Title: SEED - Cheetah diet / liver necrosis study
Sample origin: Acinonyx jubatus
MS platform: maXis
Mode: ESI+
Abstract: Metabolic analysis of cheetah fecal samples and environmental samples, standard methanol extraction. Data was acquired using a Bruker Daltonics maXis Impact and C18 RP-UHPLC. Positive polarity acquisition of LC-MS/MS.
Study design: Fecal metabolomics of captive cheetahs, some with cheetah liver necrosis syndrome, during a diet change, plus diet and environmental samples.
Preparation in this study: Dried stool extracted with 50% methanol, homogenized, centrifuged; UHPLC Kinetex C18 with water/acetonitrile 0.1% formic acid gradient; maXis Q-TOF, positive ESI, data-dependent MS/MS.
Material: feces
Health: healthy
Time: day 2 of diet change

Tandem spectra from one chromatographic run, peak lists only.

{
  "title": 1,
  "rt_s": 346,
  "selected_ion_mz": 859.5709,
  "mass_to_charge": [395.294,411.251,412.250,413.265,427.214,433.226,437.194,438.197,439.203,445.219,469.210,469.294,471.214,471.307,472.314,473.312,820.513],
  "int": [7,39,21,12,6,21,21,5,5,5,34,5,14,100,38,8,5]
}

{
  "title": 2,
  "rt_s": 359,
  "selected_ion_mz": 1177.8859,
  "mass_to_charge": [339.269,357.279,358.283,359.285,373.273,375.290,376.293,785.592,786.596],
  "int": [6,100,27,4,3,18,5,13,6]
}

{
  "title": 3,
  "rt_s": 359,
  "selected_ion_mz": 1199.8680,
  "mass_to_charge": [413.267,414.270,415.282,416.286,417.289,433.293,434.295,807.574,808.579],
  "int": [61,18,100,27,3,12,4,17,9]
}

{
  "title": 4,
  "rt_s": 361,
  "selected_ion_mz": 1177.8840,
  "mass_to_charge": [339.268,355.265,356.268,357.279,358.283,359.285,373.273,374.279,375.289,376.294,783.577,785.589,786.596],
  "int": [7,9,3,100,31,4,11,4,15,4,4,6,3]
}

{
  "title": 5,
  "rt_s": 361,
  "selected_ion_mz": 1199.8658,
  "mass_to_charge": [413.266,414.269,415.282,416.286,433.292,807.576,808.574],
  "int": [100,33,51,13,5,6,3]
}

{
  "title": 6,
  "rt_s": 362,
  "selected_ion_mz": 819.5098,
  "mass_to_charge": [429.231,430.234,447.242,448.249,449.249,451.238,465.255,466.245,819.511],
  "int": [54,11,74,33,3,3,23,4,100]
}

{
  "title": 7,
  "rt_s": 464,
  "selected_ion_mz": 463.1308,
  "mass_to_charge": [149.047,207.033,223.064,224.064,225.044,226.043,227.024,227.037,266.995,281.051,282.054,283.035,285.011,297.084,299.063,300.064,301.060,355.072],
  "int": [8,41,99,20,100,17,8,9,8,73,14,14,21,9,98,40,18,12]
}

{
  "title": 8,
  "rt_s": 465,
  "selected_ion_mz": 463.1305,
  "mass_to_charge": [149.045,207.033,223.065,224.062,225.043,226.042,227.039,265.018,266.997,281.050,282.052,283.042,285.011,297.081,299.063,300.059,301.060,355.068],
  "int": [12,27,62,16,83,26,15,6,13,47,10,11,17,12,100,24,11,15]
}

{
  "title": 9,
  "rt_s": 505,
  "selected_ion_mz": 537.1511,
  "mass_to_charge": [73.047,149.045,207.032,223.063,224.065,225.044,226.044,266.998,268.985,281.051,285.010,287.011,299.063,300.067,355.070,356.072,357.069,371.103],
  "int": [22,9,20,54,15,42,9,28,10,27,77,11,44,12,100,25,23,18]
}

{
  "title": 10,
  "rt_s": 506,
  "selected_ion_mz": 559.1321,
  "mass_to_charge": [209.035,223.065,224.063,225.059,227.046,228.045,281.052,283.049,285.004,287.007,299.059,300.070,301.062,311.292,355.070,357.070,358.067,559.131],
  "int": [2,2,3,4,2,2,3,2,2,5,2,2,4,2,2,7,4,100]
}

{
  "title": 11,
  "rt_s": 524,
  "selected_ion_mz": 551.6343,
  "mass_to_charge": [190.901,223.064,225.042,285.012,299.062,355.064,551.634],
  "int": [9,10,8,15,10,14,100]
}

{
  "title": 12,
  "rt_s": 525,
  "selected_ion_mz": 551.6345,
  "mass_to_charge": [223.060,299.062,300.057,310.288,355.069,551.633],
  "int": [8,12,9,8,21,100]
}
